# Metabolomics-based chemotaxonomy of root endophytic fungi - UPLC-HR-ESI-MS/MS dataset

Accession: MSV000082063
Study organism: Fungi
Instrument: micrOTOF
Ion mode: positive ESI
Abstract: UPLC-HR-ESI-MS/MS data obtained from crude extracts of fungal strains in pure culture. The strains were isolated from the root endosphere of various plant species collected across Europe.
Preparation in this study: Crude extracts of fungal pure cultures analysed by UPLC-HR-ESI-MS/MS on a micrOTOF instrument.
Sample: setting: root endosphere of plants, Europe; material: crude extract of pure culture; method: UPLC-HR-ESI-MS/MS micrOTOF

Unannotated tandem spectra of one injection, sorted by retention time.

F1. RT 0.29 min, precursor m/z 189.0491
Mass         Abundance
98.971       363
98.977       363
100.939      477
102.940      477
115.049      659
116.971      522
118.038      999
118.944      726
128.961      568
143.081      726
146.036      818
147.004      840
187.035      545

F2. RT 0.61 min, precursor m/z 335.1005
Mass         Abundance
98.025       135
118.114      145
125.039      173
130.988      607
130.995      999
131.002      798
131.010      355
140.954      145
149.006      182
149.013      140
150.989      224
150.997      341
151.005      219
151.012      140
168.060      140
175.030      140
175.039      135
180.867      135
180.876      168
191.007      154
212.987      145
303.067      149

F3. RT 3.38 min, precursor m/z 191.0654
Mass         Abundance
102.965      362
105.064      999
107.085      230
112.071      318
115.049      472
123.037      263
131.053      318
131.082      263
134.014      406
143.035      351
146.043      428
147.035      439
148.038      296
149.021      362
151.036      516
189.046      296

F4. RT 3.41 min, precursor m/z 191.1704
Mass         Abundance
95.074       433
95.080       616
95.086       383
101.022      433
103.049      433
107.065      466
109.046      433
115.062      416
133.009      716
134.022      716
135.097      466
141.959      400
146.036      516
147.043      616
151.036      999
171.037      533
189.055      799

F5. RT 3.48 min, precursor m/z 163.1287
Mass         Abundance
96.005       292
96.011       853
96.017       999
96.024       512
115.055      317
115.062      292
125.095      195

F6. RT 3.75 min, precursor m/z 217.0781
Mass         Abundance
105.064      155
109.099      139
115.049      143
118.010      127
121.093      131
126.035      119
128.061      182
129.062      166
134.029      147
135.112      107
146.074      186
155.042      178
170.050      131
173.931      135
173.990      119
174.065      999
175.030      107
175.055      155

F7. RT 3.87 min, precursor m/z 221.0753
Mass         Abundance
100.926      157
103.049      243
105.071      251
107.046      192
117.067      153
118.038      313
119.054      298
120.054      999
135.038      568
146.036      161
148.053      529
160.048      161
162.063      180
163.043      353
164.042      180
174.032      200

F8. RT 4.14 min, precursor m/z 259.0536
Mass         Abundance
131.039      264
136.081      273
145.055      215
149.067      282
161.014      206
161.046      269
163.035      399
185.051      999
187.035      851
191.025      542
193.040      206
213.043      327
215.022      820
216.029      305
217.104      206
243.026      331
244.027      650
245.020      255

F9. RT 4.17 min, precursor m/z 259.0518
Mass         Abundance
104.032      522
104.038      677
104.044      477
107.079      411
115.049      544
115.055      633
141.067      477
141.075      511
141.959      433
161.054      444
178.051      555
178.060      466
185.051      466
185.059      566
189.038      633
189.046      655
191.016      422
191.025      444
207.024      788
207.033      999
207.042      621
213.052      488

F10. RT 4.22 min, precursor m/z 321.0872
Mass         Abundance
102.136      404
123.037      833
135.119      357
147.043      321
161.054      380
189.046      856
212.034      369
213.052      345
217.066      380
223.077      357
226.993      380
227.021      321
232.993      369
243.055      606
257.043      642
258.052      999
260.046      321
268.085      345

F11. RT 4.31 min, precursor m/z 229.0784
Mass         Abundance
115.042      624
115.049      999
115.055      694
116.059      500
118.045      555
118.052      624
129.061      805
129.069      763
138.985      569
138.993      513
140.036      500
141.060      527
141.067      555
153.064      513
161.022      652
164.034      513
169.066      500
173.990      500
180.057      513
180.065      527
188.070      597
188.078      694

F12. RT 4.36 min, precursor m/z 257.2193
Mass         Abundance
107.052      205
141.075      265
144.047      201
152.052      483
153.064      396
159.077      228
165.068      319
168.052      999
169.058      201
170.058      506
172.044      268
173.086      215
179.053      228
180.048      614
185.059      228
186.063      355
196.043      519
197.049      469
211.073      201
224.036      211

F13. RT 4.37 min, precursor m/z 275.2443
Mass         Abundance
95.080       362
105.071      692
111.091      439
114.980      472
130.944      659
141.075      373
142.080      439
152.060      560
158.070      417
168.076      439
169.058      900
170.075      494
180.048      549
183.078      340
186.063      428
197.023      560
200.029      351
201.081      999
211.064      724
214.055      395

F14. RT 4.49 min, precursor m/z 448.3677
Mass         Abundance
123.079      160
129.054      160
197.076      210
198.103      238
229.160      275
278.977      251
293.992      169
335.990      682
336.992      300
348.064      152
363.008      169
374.054      403
391.058      247
392.051      999
411.656      411
411.682      329
411.759      362
415.091      280

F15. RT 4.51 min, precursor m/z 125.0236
Mass         Abundance
125.110      999

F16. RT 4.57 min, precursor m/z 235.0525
Mass         Abundance
97.022       377
97.028       735
97.034       669
97.041       358
105.084      405
107.052      339
107.092      339
107.098      339
119.075      330
119.082      726
119.089      773
119.096      415
130.074      330
133.097      443
133.104      547
140.058      330
146.082      339
189.038      443
189.046      961
189.055      999
189.064      631
198.103      339

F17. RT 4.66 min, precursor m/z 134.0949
Mass         Abundance
111.869      999
111.876      999

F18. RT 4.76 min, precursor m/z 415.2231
Mass         Abundance
111.071      346
141.090      336
157.089      327
160.072      336
163.100      375
169.049      624
189.046      500
189.125      355
223.068      509
223.153      432
231.135      355
233.983      327
237.112      346
239.101      336
275.034      327
411.656      615
411.682      999
411.759      730
412.301      798
413.307      500

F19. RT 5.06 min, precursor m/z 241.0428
Mass         Abundance
95.074       772
95.080       999
95.086       651
97.962       711
97.969       833
97.975       469
102.142      439
105.064      545
105.071      545
107.065      363
107.085      363
116.066      409
116.073      379
116.964      439
116.971      348
118.985      379
131.075      636
131.082      515
148.046      379
148.053      379
169.008      439
169.091      394

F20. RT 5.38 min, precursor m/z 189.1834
Mass         Abundance
103.056      185
105.071      134
110.010      140
115.055      414
117.033      165
123.079      204
130.023      153
131.068      191
133.097      121
143.050      127
144.078      121
146.028      681
147.035      999
147.089      223
150.023      146
158.070      140

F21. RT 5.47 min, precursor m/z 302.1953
Mass         Abundance
95.049       238
105.064      293
107.092      198
113.061      507
113.088      254
132.073      285
134.095      999
172.068      206
172.994      262
175.072      389
189.064      190
198.004      246
213.136      246
221.061      230
233.032      262
243.055      190
244.056      270
271.046      674

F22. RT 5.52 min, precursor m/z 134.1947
Mass         Abundance
125.110      999

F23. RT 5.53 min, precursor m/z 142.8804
Mass         Abundance
131.104      999

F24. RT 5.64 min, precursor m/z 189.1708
Mass         Abundance
102.040      124
103.056      135
105.070      116
105.090      146
110.937      116
115.049      537
146.028      999
147.004      195
147.043      958
149.021      267
171.012      109
171.103      139

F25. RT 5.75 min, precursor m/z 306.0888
Mass         Abundance
105.064      263
132.980      155
137.098      205
141.037      138
159.125      146
181.004      117
215.068      159
231.957      117
243.055      999
249.092      150
259.074      134
271.046      464
289.005      322
289.059      757

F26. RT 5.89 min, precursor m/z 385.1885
Mass         Abundance
109.099      552
109.106      390
119.082      590
119.089      504
131.082      533
131.090      476
143.081      466
143.088      390
145.086      638
145.093      999
145.101      856
147.112      523
147.120      561
163.035      400
177.120      504
177.129      561
177.137      390
183.112      504
183.121      390
185.085      476
231.164      438
231.174      447

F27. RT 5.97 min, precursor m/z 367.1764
Mass         Abundance
95.037       325
95.043       779
95.049       889
95.055       591
95.080       270
105.064      261
109.099      793
121.100      477
123.044      999
131.075      376
135.112      284
145.101      376
147.112      403
149.091      330
159.077      298
159.109      509
161.094      509
173.086      270
187.139      289
189.090      344
201.153      394
249.132      275

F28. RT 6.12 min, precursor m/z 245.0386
Mass         Abundance
97.918       187
97.925       170
97.969       153
100.958      165
100.965      165
102.129      426
105.044      182
105.064      312
113.014      165
115.042      176
125.978      148
126.956      165
131.075      193
143.043      619
145.093      261
159.109      290
171.037      999
172.077      182
175.013      170
182.108      153
189.046      857
196.088      176

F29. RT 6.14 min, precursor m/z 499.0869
Mass         Abundance
175.064      234
175.072      211
181.081      234
181.089      304
185.128      211
213.145      203
213.154      211
237.053      203
237.063      226
249.072      273
259.176      250
271.057      304
271.067      336
287.086      234
287.097      211
289.102      242
289.923      211
411.656      999
411.682      656
411.733      281
411.759      468
477.231      281

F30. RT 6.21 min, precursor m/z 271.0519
Mass         Abundance
105.064      799
109.099      724
127.078      999
133.097      524
136.912      674
139.075      649
158.070      649
163.075      799
171.103      824
173.019      674
183.103      500
227.069      824
230.981      524

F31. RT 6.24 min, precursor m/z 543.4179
Mass         Abundance
121.093      303
179.027      999
271.046      329
327.074      727
411.656      658
411.682      708
411.759      379
415.233      285
469.080      266
474.239      272
482.043      303
487.090      443
497.079      658
498.085      266
507.069      303
508.070      329
509.058      272
525.059      816
526.078      576

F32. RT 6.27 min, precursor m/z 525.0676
Mass         Abundance
107.085      154
109.106      150
137.053      130
149.052      166
175.089      171
179.027      520
180.031      150
193.049      309
221.033      999
221.089      146
241.178      126
259.053      126
314.134      138
315.069      142
327.074      398
411.656      439
411.682      552
411.759      325
429.078      183
437.339      126

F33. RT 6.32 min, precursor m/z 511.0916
Mass         Abundance
121.086      419
121.093      446
121.100      268
129.069      241
167.090      259
172.077      241
179.019      339
179.027      419
179.036      312
195.040      268
195.048      259
221.033      259
221.042      277
231.126      259
271.057      294
271.067      268
385.203      259
411.656      749
411.682      999
411.733      250
411.759      820
483.104      259

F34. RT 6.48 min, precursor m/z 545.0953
Mass         Abundance
102.123      464
102.129      392
183.103      330
183.112      285
257.104      285
276.046      303
276.057      285
317.056      268
367.073      303
411.656      678
411.682      892
411.759      999
474.073      285
474.087      401
474.101      321
475.083      312
523.024      490
523.038      490
523.053      277
524.041      348
524.055      357
528.061      312

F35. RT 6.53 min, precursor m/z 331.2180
Mass         Abundance
95.037       574
95.043       964
95.049       930
95.055       628
95.061       381
105.064      415
106.069      218
107.085      282
109.099      999
119.082      440
123.037      856
123.072      292
131.082      336
133.089      282
141.052      564
142.057      346
145.109      326
146.089      247
159.125      242
161.094      267
175.106      242
180.082      228

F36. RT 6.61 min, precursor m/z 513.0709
Mass         Abundance
95.080       260
95.086       427
95.092       333
139.068      291
194.118      270
194.127      260
198.989      291
251.101      302
251.111      250
252.129      281
273.057      302
273.068      343
323.032      323
323.044      354
332.090      270
332.101      291
411.656      749
411.682      999
411.733      458
411.759      541
442.000      281
442.013      323

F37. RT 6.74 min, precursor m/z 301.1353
Mass         Abundance
109.106      645
115.055      437
138.029      603
149.122      728
151.036      603
152.075      624
163.140      479
172.102      562
180.099      853
185.051      645
189.064      999
211.064      500
223.058      437
227.146      416
236.047      583
262.036      812
276.025      541
283.043      520
299.034      541

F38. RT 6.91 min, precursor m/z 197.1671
Mass         Abundance
95.043       359
95.049       543
95.055       359
96.042       262
97.059       242
97.975       252
103.056      999
105.057      650
106.036      242
106.075      340
107.046      330
109.026      310
109.059      727
115.055      359
132.000      534
136.986      301
137.053      262
151.075      650
165.060      242
167.008      271

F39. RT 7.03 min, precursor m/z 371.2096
Mass         Abundance
95.068       146
95.074       172
97.072       177
97.078       140
119.082      151
119.089      182
123.065      161
151.098      140
151.106      135
193.102      166
195.093      151
256.006      166
256.016      208
259.033      317
259.043      718
259.053      999
259.063      843
259.073      468
259.084      219
296.021      151
338.988      156
339.000      193

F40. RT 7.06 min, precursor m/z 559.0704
Mass         Abundance
187.147      455
200.964      242
213.108      235
231.029      228
273.068      279
284.241      250
311.001      250
339.000      485
411.656      911
411.682      999
411.759      470
464.005      242
473.050      661
480.274      470
498.028      272
499.049      823
500.085      478
515.066      338
523.067      301
526.020      316

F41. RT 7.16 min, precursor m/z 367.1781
Mass         Abundance
122.102      326
123.044      347
131.097      459
135.075      377
141.044      408
147.143      449
149.098      367
151.028      469
151.059      418
163.026      357
163.091      326
163.148      347
171.103      469
190.157      336
195.110      387
197.067      999
227.136      571
259.043      816
285.077      418

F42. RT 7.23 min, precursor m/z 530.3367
Mass         Abundance
97.097       241
109.059      241
114.090      283
133.075      233
133.082      208
134.058      225
161.126      208
195.119      291
195.128      250
206.047      233
206.056      258
241.099      216
303.111      258
393.259      216
411.656      799
411.682      999
411.759      599
435.230      233
435.243      300
437.326      300
437.339      375
459.256      250

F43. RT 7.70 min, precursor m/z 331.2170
Mass         Abundance
95.043       601
95.049       573
95.055       308
95.080       490
95.086       530
95.092       362
107.078      419
107.085      469
107.092      308
109.086      322
109.092      652
109.099      677
109.106      326
119.082      365
119.089      337
123.030      577
123.037      999
123.044      834
123.051      455
131.082      319
131.090      311
141.052      358

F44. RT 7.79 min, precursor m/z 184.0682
Mass         Abundance
102.123      761
128.053      500
130.959      547
167.090      999
171.037      833

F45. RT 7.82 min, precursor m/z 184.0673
Mass         Abundance
94.999       178
97.962       268
97.969       535
97.975       446
97.981       196
116.957      232
116.964      749
116.971      999
116.978      571
116.984      232
126.963      196
126.970      178
143.065      214
143.073      250
155.882      214

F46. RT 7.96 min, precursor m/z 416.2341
Mass         Abundance
102.065      479
107.085      312
119.082      597
120.061      770
124.039      305
147.112      423
155.074      291
158.981      603
159.109      284
173.128      381
174.132      395
175.114      361
175.139      291
187.069      291
189.090      479
195.084      298
241.030      472
251.171      326
267.119      389
411.656      694
411.682      999
411.759      472

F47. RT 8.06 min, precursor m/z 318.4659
Mass         Abundance
95.080       248
95.086       260
97.097       276
97.103       235
102.116      366
102.123      808
102.129      999
102.136      747
102.142      366
103.120      195
108.086      240
108.093      219
135.112      227
190.052      215
190.060      357
190.069      321
190.078      195
282.264      215
282.275      398
282.285      370
282.328      211
282.339      211

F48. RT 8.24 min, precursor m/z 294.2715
Mass         Abundance
95.080       725
95.086       596
99.952       467
99.959       532
102.110      532
102.116      999
102.123      854
114.131      435
115.956      790
115.963      935
115.970      467
137.038      451
143.073      451
153.135      483
155.082      596
155.090      596
158.046      435
158.054      580
238.149      451
240.133      467
247.151      580
290.269      500

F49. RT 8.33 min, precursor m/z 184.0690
Mass         Abundance
99.959       131
99.965       196
99.972       149
102.123      999
109.033      205
118.971      243
149.021      373

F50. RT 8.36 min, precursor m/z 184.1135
Mass         Abundance
102.123      999
105.044      415
125.109      246
147.043      461
155.898      184

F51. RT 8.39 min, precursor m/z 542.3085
Mass         Abundance
138.903      280
146.973      807
185.120      256
221.070      480
263.158      232
303.078      232
323.204      232
331.222      272
337.260      719
353.141      248
411.656      799
411.682      895
411.733      288
411.759      735
471.063      328
498.042      328
499.049      488
500.057      527
513.064      999
536.795      296

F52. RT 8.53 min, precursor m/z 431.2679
Mass         Abundance
95.080       564
95.086       783
95.092       564
107.085      405
109.099      579
111.078      305
119.082      999
135.112      438
149.129      353
179.061      368
191.060      951
191.104      457
191.174      227
203.176      513
399.226      312
411.656      282
411.682      371
411.759      238
413.255      301

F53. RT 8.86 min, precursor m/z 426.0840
Mass         Abundance
95.080       595
95.086       714
107.078      856
107.085      833
107.092      523
119.089      500
123.114      535
143.073      630
143.081      630
173.086      701
173.095      833
223.143      714
223.153      975
223.162      654
244.145      500
267.170      571
281.123      500
286.183      559
293.176      488
411.656      999
411.682      904
411.759      904

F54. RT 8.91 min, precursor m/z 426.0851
Mass         Abundance
107.085      330
109.092      350
109.099      390
119.082      410
123.150      330
131.068      380
131.075      330
133.089      370
133.097      340
149.114      370
149.122      400
154.071      330
175.114      330
195.102      360
229.035      350
238.159      350
310.251      749
310.262      829
310.274      500
411.656      999
411.682      679
411.759      799

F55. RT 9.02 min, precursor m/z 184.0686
Mass         Abundance
102.123      999
103.127      79
109.066      158
115.055      209
119.068      135
147.050      215

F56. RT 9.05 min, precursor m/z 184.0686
Mass         Abundance
102.129      999
106.062      136
118.031      500
126.956      288

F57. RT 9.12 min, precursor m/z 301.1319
Mass         Abundance
97.097       634
97.103       730
105.057      826
105.064      634
121.030      538
132.146      557
145.093      577
145.101      596
146.097      577
147.112      672
147.120      557
150.015      615
150.023      999
150.030      941
173.070      672
173.078      788
190.122      615
196.987      538
200.991      692
201.000      711
225.026      826
225.035      903

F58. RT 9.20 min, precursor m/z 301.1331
Mass         Abundance
107.078      489
107.085      449
119.075      673
119.082      795
119.089      530
121.093      877
121.100      999
121.107      612
121.128      530
131.082      591
135.104      693
135.112      652
137.961      693
137.969      877
137.976      489
158.173      510
158.181      714
158.189      469
186.020      489
227.146      754
227.155      734
286.172      469

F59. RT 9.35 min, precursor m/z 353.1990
Mass         Abundance
95.080       288
95.086       423
95.092       305
106.895      220
107.046      872
109.106      220
114.097      288
119.082      372
122.102      229
123.079      339
123.114      491
147.089      229
163.026      999
163.091      390
185.128      305
203.113      229
210.151      322
223.134      245
233.129      229
269.063      305
275.972      245

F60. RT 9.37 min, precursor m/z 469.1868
Mass         Abundance
96.086       204
96.092       197
125.067      217
133.082      243
133.089      217
141.112      230
141.120      197
149.122      191
154.055      210
175.114      204
200.964      210
201.162      223
205.018      197
243.095      223
247.092      283
247.102      256
270.994      223
295.715      217
295.726      204
411.656      999
411.682      710
411.759      421
